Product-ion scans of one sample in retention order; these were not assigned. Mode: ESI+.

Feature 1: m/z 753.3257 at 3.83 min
Product m/z,RA %
750.0488,10.8
749.7054,11.3
729.8237,4.0
728.8129,7.5
685.2977,7.9
575.7628,6.3
575.2579,17.5
570.2767,11.6
542.2786,6.1
412.1555,4.6
411.1533,10.4
393.7062,4.6
393.1417,4.7
365.1459,4.0
336.1165,4.7
294.1686,4.6
279.1324,6.4
279.0971,16.1
277.1516,5.2
251.1036,9.4
249.1615,7.5
248.0887,38.9
231.0605,21.8
230.0768,9.7
221.0928,6.0
213.0509,9.1
202.0834,4.3
188.0685,4.4
185.0536,6.6
137.0786,12.6
136.0757,100.0
133.0595,24.9
119.0485,7.2
110.0702,9.4
87.0550,4.2
86.0966,7.2

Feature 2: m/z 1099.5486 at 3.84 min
Product m/z,RA %
1099.5516,2.7
1034.0027,2.4
1033.5177,3.2
858.4287,3.4
857.9385,3.0
857.4153,7.4
856.9374,8.7
856.4345,7.9
842.4429,2.1
759.3773,4.5
758.8767,7.0
758.3763,5.6
633.3014,2.7
632.3001,8.4
615.2771,2.9
614.2950,5.0
486.2377,2.5
390.1849,3.3
389.1821,16.5
372.1887,4.7
366.1404,2.2
355.1617,3.8
354.1794,5.2
278.1483,3.3
274.0910,2.4
261.1251,4.0
245.1320,8.8
244.1294,100.0
233.1294,3.7
227.1058,3.5
226.1191,7.0
204.0865,5.5
186.0751,3.8
147.0770,14.4
136.0767,3.2
130.0476,2.2

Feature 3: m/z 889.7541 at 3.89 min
Product m/z,RA %
886.3685,5.0
858.4069,3.1
857.4152,5.8
758.3121,3.1
728.3611,6.2
632.3016,7.7
615.2836,5.3
614.2936,13.3
599.3198,3.7
565.2921,4.4
503.2585,3.7
486.2357,5.5
413.1859,3.1
391.1872,3.4
390.1855,6.6
389.1822,29.6
374.2042,4.5
372.1840,3.7
371.1725,2.8
356.1671,3.2
355.1610,20.0
354.1780,3.0
278.1490,8.1
278.1131,3.1
261.1214,8.0
245.1308,11.1
244.1291,100.0
233.1274,9.3
227.1020,11.4
226.1183,14.9
211.1430,6.1
209.0939,2.8
183.1493,4.4
147.0769,16.8
136.0759,11.1
70.0647,3.3

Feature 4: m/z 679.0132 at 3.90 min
Product m/z,RA %
679.0141,100.0
664.8599,4.9
630.3349,5.4
629.9844,7.5
629.6530,5.5
618.3064,12.5
591.9698,4.7
582.3079,7.9
581.9730,4.8
573.7822,6.0
571.2955,4.4
570.3044,4.5
448.2342,8.7
439.2404,4.5
438.2370,6.2
434.2305,10.7
423.2081,4.1
420.2235,4.2
323.1717,5.4
318.1635,5.4
290.1588,5.7
281.1472,4.7
279.1348,8.7
268.1404,7.6
264.1376,4.4
263.1405,28.7
240.1468,8.5
233.1268,5.3
226.1216,7.3
191.0941,4.1
155.0806,9.0
136.0749,14.1
110.0696,7.1
103.0756,4.8
103.0400,11.4
70.0652,7.8

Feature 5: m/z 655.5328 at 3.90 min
Product m/z,RA %
597.3461,3.9
588.7889,3.8
588.2717,10.6
574.2717,4.6
570.2913,3.7
514.7405,4.3
490.2286,3.5
466.2174,5.1
452.2230,6.2
376.1859,5.8
375.2036,4.3
331.1772,3.9
314.1394,4.0
279.1332,5.3
279.0988,7.7
278.1523,4.7
276.1298,4.5
275.1241,18.3
258.1008,12.7
249.1557,4.6
248.0892,15.8
247.1322,4.0
231.0602,8.5
230.0780,3.7
217.1331,5.9
202.1095,4.2
202.0801,5.8
155.0825,6.7
137.0789,12.4
136.0756,100.0
133.0604,14.0
127.0857,3.5
120.0784,4.7
119.0488,8.2
110.0714,16.2
86.0947,5.2

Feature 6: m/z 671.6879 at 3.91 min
Product m/z,RA %
669.3298,28.4
665.8684,5.5
665.3600,20.5
664.8645,12.6
622.8235,7.5
622.3249,7.1
585.3046,8.2
577.1984,6.1
574.7974,12.1
574.3027,17.6
573.7929,19.6
497.2488,11.4
496.7578,7.2
462.2592,5.7
448.2352,10.2
434.7215,7.3
434.2806,6.8
430.2387,6.7
331.1764,5.6
324.1712,6.2
323.1716,19.2
295.1757,11.3
264.1424,18.0
263.1390,100.0
252.1329,12.9
226.1195,13.7
212.1402,13.4
212.1055,5.6
195.1126,11.9
181.0988,9.3
166.0902,8.0
136.0750,19.1
115.0854,12.4
110.0721,9.8
98.0597,5.4
70.0637,23.7

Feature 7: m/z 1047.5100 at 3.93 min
Product m/z,RA %
971.4705,2.7
857.4144,5.8
779.3876,2.8
778.8845,4.4
778.3821,3.8
729.3877,2.7
728.3569,4.1
680.8286,3.2
680.3311,3.7
632.3024,7.6
615.2913,2.6
614.2906,8.2
565.2975,3.1
504.2441,3.0
486.2342,2.9
390.1837,3.0
389.1820,20.2
374.2083,2.6
372.1865,3.1
355.1613,11.5
354.1782,3.8
279.1349,4.2
278.1519,3.5
261.1247,6.2
245.1316,11.5
244.1292,100.0
233.1297,5.4
227.1028,6.0
226.1195,10.2
211.1442,3.3
169.1326,2.5
147.0762,13.8
136.0751,3.3
130.0493,3.3
115.0869,2.3
70.0649,3.2

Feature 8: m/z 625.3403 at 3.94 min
Product m/z,RA %
623.0295,26.8
622.0277,100.0
558.0160,3.9
541.0076,2.5
540.0053,11.2
535.2847,2.5
477.9890,5.4
475.9939,2.9
455.9861,3.0
438.2346,4.9
435.2521,2.7
420.2217,2.2
415.9734,2.7
393.9696,3.2
387.2282,3.0
386.7265,6.1
338.7002,3.0
338.2008,5.9
330.1849,2.2
233.1313,3.9
226.1188,4.0
195.1131,5.3
167.1177,2.0
155.0814,3.5
126.0550,2.3
120.0807,6.0
116.0699,3.9
70.0651,2.7

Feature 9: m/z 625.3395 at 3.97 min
Product m/z,RA %
623.0306,26.6
622.0272,100.0
558.0137,4.8
540.0060,14.0
477.9885,5.9
475.9913,3.4
455.9858,3.0
438.2369,2.2
415.9726,2.1
413.9752,2.0
393.9717,3.4
338.1990,2.1
331.9515,2.3
195.1126,2.1
120.0811,2.5

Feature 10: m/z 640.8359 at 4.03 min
Product m/z,RA %
625.3320,3.9
586.3038,4.7
585.3015,12.7
534.3134,5.0
533.3097,17.4
506.3132,2.7
505.3135,9.7
486.2332,3.0
462.2700,5.7
436.2548,7.0
435.2762,2.5
434.2761,5.0
408.2612,5.1
397.2167,2.9
365.2183,4.4
337.2240,5.2
324.1750,3.4
323.1711,20.2
305.1612,2.8
295.1765,3.1
282.1808,2.5
264.1424,16.5
263.1391,100.0
261.1233,5.9
252.1357,5.2
233.1282,7.7
226.1196,7.2
212.1393,9.8
209.0916,2.7
195.1127,4.3
188.1066,4.5
166.0861,4.9
155.0811,3.9
136.0757,8.3
126.0551,2.7
70.0647,11.7

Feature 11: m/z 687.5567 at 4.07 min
Product m/z,RA %
685.3978,100.0
670.7864,2.7
652.3269,5.6
638.8161,2.6
586.2982,2.8
565.2936,5.5
564.7941,3.8
564.2857,7.3
530.7639,3.3
517.2609,3.0
411.1496,3.9
403.2163,2.6
391.2050,2.7
385.2089,2.7
382.2048,2.6
355.1715,3.2
337.1507,3.5
283.1385,4.4
263.1386,6.8
251.1043,3.3
250.1212,4.2
249.1617,3.3
248.0881,11.0
245.1174,3.4
231.1243,2.7
231.0626,6.3
226.1178,2.8
166.0876,3.1
137.0779,4.4
136.0750,58.7
133.0605,5.0
129.1033,3.4
120.0801,8.4
110.0714,3.8
87.0500,4.5
86.0955,4.2

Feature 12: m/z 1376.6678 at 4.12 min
Product m/z,RA %
1376.6672,41.6
1333.6698,15.4
1333.1711,19.4
1221.6052,11.4
1221.1157,30.1
1220.6165,38.9
1220.1085,31.3
1139.0902,15.6
1138.5814,12.7
1075.4987,12.2
1074.4907,24.5
1034.5148,24.9
1034.0096,31.9
1033.5134,29.2
970.4744,9.5
969.4819,9.8
857.9482,15.0
857.4388,44.8
856.9404,79.4
856.4379,100.0
842.9429,12.2
842.4371,13.3
759.3756,17.1
758.8781,40.5
758.3750,52.4
694.3452,10.9
686.3074,11.0
645.2925,11.0
535.7801,12.9
517.2454,13.4
430.1968,9.3
389.1795,17.6
267.1342,23.5
265.1172,14.6
264.1320,10.2
226.1219,10.5

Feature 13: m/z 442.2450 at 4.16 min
Product m/z,RA %
442.2456,100.0
440.2425,6.8
417.2246,4.6
251.0830,5.3
177.1117,9.1
144.0755,6.3
136.0747,5.7
133.0861,11.5
120.0797,4.5
110.0718,9.1
89.0568,6.9

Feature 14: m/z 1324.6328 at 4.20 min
Product m/z,RA %
1143.0656,29.8
1142.5625,47.4
1142.0608,37.5
1075.4843,36.2
1074.4872,61.8
1061.0292,20.4
956.4645,22.7
955.9640,27.8
955.4620,26.3
779.3892,28.7
778.8853,57.0
778.3849,66.0
729.3609,27.3
728.3600,45.8
680.8289,18.7
680.3276,26.1
645.2961,23.4
614.2908,29.8
565.2950,29.8
558.2532,24.8
517.2387,25.6
430.1992,21.0
420.1884,23.2
389.1842,66.2
374.2049,19.7
356.1638,18.1
355.1623,100.0
292.1299,25.9
267.1340,56.3
265.1176,29.7
237.1243,18.5
227.1030,25.9
226.1187,43.1
211.1433,18.9
169.1331,18.2
136.0751,33.6

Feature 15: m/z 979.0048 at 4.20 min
Product m/z,RA %
863.4518,14.1
862.4506,26.9
861.4506,66.8
764.3972,20.5
668.3442,34.4
667.3412,64.6
645.8352,18.5
645.3231,14.1
597.3117,21.1
596.8122,35.3
580.2454,9.6
571.2929,15.9
570.2896,60.8
548.7828,18.2
548.2854,27.6
503.2304,10.9
474.2460,19.7
473.2381,100.0
411.1529,36.7
394.2135,15.8
392.1806,12.8
377.1904,12.6
376.1862,71.6
279.1343,18.7
279.0983,38.3
251.1044,11.2
249.1592,10.5
249.1200,12.7
248.0876,46.7
245.1296,10.3
231.0607,28.0
217.1327,12.1
195.1130,19.2
136.0750,50.4
133.0598,22.0
70.0662,10.1

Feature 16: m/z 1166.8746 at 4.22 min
Product m/z,RA %
1083.4984,42.8
1082.4958,72.4
1075.4893,32.0
1074.4850,46.4
887.3781,20.6
886.3703,50.6
777.3586,19.1
728.3570,47.9
718.8295,17.1
645.2977,29.6
615.2976,28.4
614.2953,58.4
565.2994,30.1
558.2600,26.3
517.2354,29.7
431.2006,19.5
430.1969,25.9
393.1737,21.1
390.1840,26.4
389.1815,94.1
374.2085,30.9
355.1638,80.8
292.1289,24.8
278.1508,17.7
278.1145,20.7
267.1340,100.0
265.1185,27.4
237.1242,17.2
233.1319,19.9
227.1080,17.7
226.1195,83.6
211.1448,32.4
183.1492,24.4
166.0863,28.8
136.0743,93.1
101.0710,18.7

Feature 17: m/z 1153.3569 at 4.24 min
Product m/z,RA %
1080.5780,8.7
1080.0784,14.5
1079.5739,10.5
983.5239,5.1
983.0273,7.0
982.5197,7.3
934.4963,3.8
933.9928,4.4
886.4737,4.4
885.9720,5.3
885.4697,3.6
875.9588,5.1
875.4561,4.3
850.7782,3.8
850.4478,3.8
850.1129,3.9
837.4415,4.0
836.4348,5.4
835.4294,8.6
818.4261,4.0
818.0954,4.7
817.7604,3.8
738.3826,3.4
714.3799,3.9
662.8633,5.2
662.3643,5.4
641.3283,5.6
545.2814,3.5
544.2751,8.6
280.1365,18.0
279.1335,100.0
264.1713,3.2
195.1122,5.4
167.1180,3.4
126.0553,4.3
70.0641,4.4

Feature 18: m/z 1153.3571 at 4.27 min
Product m/z,RA %
1081.0800,4.9
1080.5748,8.8
1080.0786,12.3
1079.5779,10.2
983.5298,5.5
983.0286,6.2
982.5250,6.7
934.4960,5.4
933.9946,6.2
885.9732,4.1
885.4713,5.5
875.9600,5.1
875.4579,6.0
850.4457,4.1
850.1121,4.8
837.4401,4.4
836.4307,4.9
835.4313,10.8
818.4266,4.8
818.0922,6.0
817.7606,3.4
784.7369,3.7
738.3813,4.1
714.8816,3.9
662.8610,5.9
662.3665,6.4
641.3303,5.6
557.3016,3.4
544.2769,8.8
280.1364,18.2
279.1339,100.0
264.1693,4.0
195.1127,6.7
167.1190,5.0
126.0554,3.7
70.0655,4.6

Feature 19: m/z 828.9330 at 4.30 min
Product m/z,RA %
764.3901,13.4
715.3794,20.2
714.8803,53.9
714.3780,56.8
702.3640,12.9
700.8832,13.4
700.3825,16.7
679.3603,13.4
678.8569,12.6
668.3419,25.4
667.3427,60.4
575.2930,20.0
573.7915,13.1
571.2924,19.3
570.2932,32.8
474.2424,20.0
473.2401,69.7
456.2246,13.3
401.2156,13.0
400.2131,16.1
389.2200,15.2
377.1892,26.5
376.1866,100.0
331.1782,27.3
323.1711,37.0
302.1494,29.5
292.1696,16.4
279.1332,49.7
274.1560,14.9
217.1355,17.3
212.1401,15.5
212.1034,14.9
195.1133,29.9
155.0809,29.6
136.0754,15.1
120.0806,28.8

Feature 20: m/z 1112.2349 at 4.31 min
Product m/z,RA %
1112.2354,100.0
1105.5626,4.2
1105.2485,3.9
1104.9027,6.0
954.4785,3.8
890.4497,3.0
882.8058,3.3
875.9592,4.4
875.4639,3.6
863.4728,3.0
862.4566,7.3
861.4473,17.4
825.4216,3.4
818.7698,2.9
818.0927,4.3
817.7615,5.9
764.3868,3.5
714.8757,8.2
668.3365,3.2
667.3422,12.7
571.2864,5.8
570.2889,13.9
474.2411,5.6
473.2373,23.1
377.1918,7.8
376.1881,20.4
279.1348,4.7
264.1698,3.9
217.1380,4.1
204.0880,5.3
195.1120,3.7
167.1190,3.0
136.0745,3.9
129.0995,4.8
120.0807,3.9
70.0636,4.9

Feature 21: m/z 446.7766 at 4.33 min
Product m/z,RA %
419.2475,28.8
199.0921,35.0
133.0848,100.0
122.0607,29.6
110.0694,32.1
89.0605,71.5

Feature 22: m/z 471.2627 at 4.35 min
Product m/z,RA %
471.2665,100.0
468.2615,10.0
385.1860,3.2
177.1147,4.6
173.0703,3.4
136.0772,4.7
133.0853,10.5
110.0679,4.4
103.0746,11.3
89.0588,10.7

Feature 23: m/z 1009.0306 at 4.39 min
Product m/z,RA %
983.0254,14.0
982.5267,11.5
941.5146,23.9
941.0096,30.1
940.5156,17.2
935.0009,7.4
885.4586,6.1
851.4548,14.5
850.4418,27.0
843.9700,9.5
843.4570,15.8
837.4435,6.3
835.4297,8.1
703.3564,6.1
663.3642,6.3
662.8588,10.8
662.3611,15.7
641.3342,7.1
613.8365,7.3
603.2883,7.4
575.2986,10.7
544.2808,13.4
533.3069,10.5
474.2617,13.1
456.2212,9.9
323.1681,10.7
302.1500,17.9
280.1349,17.6
279.1339,100.0
217.1326,9.6
212.1021,8.1
195.1135,15.0
167.1171,7.8
155.0825,12.7
127.0866,7.3
126.0540,12.1

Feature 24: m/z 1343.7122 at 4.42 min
Product m/z,RA %
1307.7012,7.1
1307.2061,12.1
1306.6935,14.4
1306.1929,11.2
1209.6456,6.2
1121.9250,7.7
1121.5923,6.3
1080.5824,9.1
1080.0743,16.9
1079.5736,13.0
1017.0452,6.0
1016.5351,18.6
1016.0342,24.8
1015.5336,20.9
1006.5458,11.2
877.4602,6.4
876.4614,10.9
731.4014,6.6
730.3939,45.5
729.3920,100.0
702.3627,6.6
633.3426,10.9
632.3408,27.0
615.3309,6.1
614.3287,17.4
536.2915,14.7
535.2869,47.2
439.2368,7.8
438.2349,31.3
420.2259,9.6
341.1808,9.3
323.1721,6.9
264.1711,7.6
226.1175,9.0
195.1130,9.8
126.0542,7.3

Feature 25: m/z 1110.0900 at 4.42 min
Product m/z,RA %
1097.5741,18.0
1096.5614,46.5
1095.5645,74.9
996.4899,12.5
940.5165,13.2
876.4604,22.7
730.3978,41.2
729.3921,100.0
662.8666,22.6
662.3642,17.5
645.3454,12.4
632.3388,35.0
614.3302,37.5
597.3140,32.2
596.8111,25.4
585.3070,18.1
557.3088,21.5
548.7812,16.9
548.2864,16.8
536.2886,18.6
535.2901,60.4
517.2805,14.7
438.2349,55.7
420.2249,14.8
415.2238,16.5
341.1804,26.2
323.1711,28.2
318.1466,12.3
297.1914,16.5
264.1701,16.0
226.1182,26.3
195.1136,21.3
167.1192,20.9
155.0806,16.1
120.0833,18.9
70.0643,13.0

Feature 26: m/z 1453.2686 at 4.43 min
Product m/z,RA %
1449.5177,4.3
1445.4366,4.4
1445.1021,4.6
1444.7697,4.2
1260.3402,3.3
1259.9999,6.3
1259.6683,7.4
1259.3334,8.2
1259.0004,4.5
1226.6428,3.1
877.4627,6.7
876.4589,11.1
732.3928,4.0
731.3979,15.9
730.3942,53.6
729.3914,100.0
634.3453,3.4
633.3425,13.8
632.3392,29.8
615.3298,7.4
614.3297,14.6
557.3058,3.0
537.2919,3.9
536.2893,17.6
535.2868,44.8
517.2767,5.6
439.2373,8.6
438.2346,27.3
420.2248,6.6
341.1824,5.7
323.1711,3.4
264.1704,4.5
226.1188,6.1
195.1132,4.2
167.1180,3.6
126.0546,3.0

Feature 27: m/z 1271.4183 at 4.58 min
Product m/z,RA %
1122.9263,15.9
1122.5907,34.7
1122.2555,58.1
1121.9232,84.2
1121.5876,83.6
1121.2551,54.4
1057.5554,23.3
1057.2256,28.6
1056.8866,30.2
1056.5513,14.9
1025.5275,20.9
1024.5269,34.0
1019.5405,17.5
1018.5385,25.3
860.4452,21.4
811.4161,19.2
730.3942,43.6
729.3907,100.0
702.3592,17.3
697.3747,42.4
696.3717,87.9
633.3417,16.1
632.3395,31.8
614.3303,29.1
536.2906,19.5
535.2869,59.2
439.2395,15.8
438.2341,40.9
331.1758,18.2
302.1500,15.9
261.1250,16.2
233.1268,14.7
195.1119,27.3
167.1183,20.5
155.0820,15.9
126.0550,28.8

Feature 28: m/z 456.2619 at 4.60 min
Product m/z,RA %
456.2615,100.0
454.7610,16.7
375.1908,6.4
363.2060,5.2
147.1000,7.8
103.0752,14.2
89.0593,8.1

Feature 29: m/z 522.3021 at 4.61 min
Product m/z,RA %
522.2990,100.0
520.2856,4.1
349.1795,4.5
280.8961,4.3
177.1132,7.1
133.0853,13.6
110.0705,6.0
89.0593,8.6
80.9445,4.1

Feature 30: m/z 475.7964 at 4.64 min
Product m/z,RA %
151.0842,61.7
147.1017,85.9
133.0871,75.7
103.0751,100.0
89.0590,95.2

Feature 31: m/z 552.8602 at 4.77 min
Product m/z,RA %
551.3206,100.0
550.8019,3.8
549.8113,3.6
323.2042,3.2
177.1137,8.4
167.0731,3.3
147.0996,4.3
136.0756,16.3
133.0855,17.4
133.0631,3.2
103.0747,11.8
89.0610,9.7
87.0426,3.6

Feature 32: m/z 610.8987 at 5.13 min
Product m/z,RA %
609.3583,100.0
609.0144,6.1
608.8453,5.4
608.3467,8.7
607.8548,8.2
177.1140,6.6
173.0988,5.9
151.0859,8.4
147.1008,12.1
133.0871,11.9
103.0754,17.5
89.0602,31.5
87.0451,5.4

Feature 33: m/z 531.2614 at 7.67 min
Product m/z,RA %
531.2614,100.0
376.1795,3.4
375.1758,8.1
80.9469,2.4

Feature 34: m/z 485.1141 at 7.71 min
Product m/z,RA %
485.1136,100.0
376.1805,4.2
375.1690,20.2
320.1116,4.4
319.1077,15.0
263.0465,8.3
223.0601,3.8

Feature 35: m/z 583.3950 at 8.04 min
Product m/z,RA %
583.3936,100.0
558.0180,6.3
389.2477,3.8
80.9479,9.0

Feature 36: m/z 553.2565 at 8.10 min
Product m/z,RA %
553.2541,100.0
551.6315,18.5
550.6255,49.1
285.1183,5.3
140.0665,5.2
80.9491,5.9

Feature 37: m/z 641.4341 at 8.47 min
Product m/z,RA %
641.4330,100.0
638.3961,5.6
447.2997,5.9

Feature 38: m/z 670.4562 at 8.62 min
Product m/z,RA %
670.4589,100.0
140.0677,3.7

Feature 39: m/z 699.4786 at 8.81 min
Product m/z,RA %
699.4786,100.0
311.3121,4.5
184.0716,10.0
80.9467,5.2

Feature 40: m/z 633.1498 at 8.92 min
Product m/z,RA %
633.1501,100.0
447.1226,1.3
374.0973,1.5
373.0972,1.7
371.1027,1.8
361.0289,2.6
360.0291,2.1
359.0699,2.1
359.0293,1.6
358.0691,3.2
357.0683,12.7
356.0744,6.5
355.0709,8.9
343.0180,2.0
341.0184,1.3
301.0613,5.5
300.0638,3.8
299.0620,3.8
288.0131,1.3
287.0094,3.1
286.0109,2.7
285.0096,5.2
283.0523,1.2
282.0521,1.5
281.0500,2.0
268.9977,2.3
268.0025,1.3
266.9998,2.3
227.0425,1.4
226.0561,1.3
225.0581,4.5
224.0648,2.9
223.0642,6.3
167.0573,1.4
150.0436,1.7
149.0450,2.1

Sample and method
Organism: Homo sapiens
Instrument: maXis
This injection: material: saliva; time: time point 4; extract: methanol
Data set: SEED - Saliva Metabolomics
Repository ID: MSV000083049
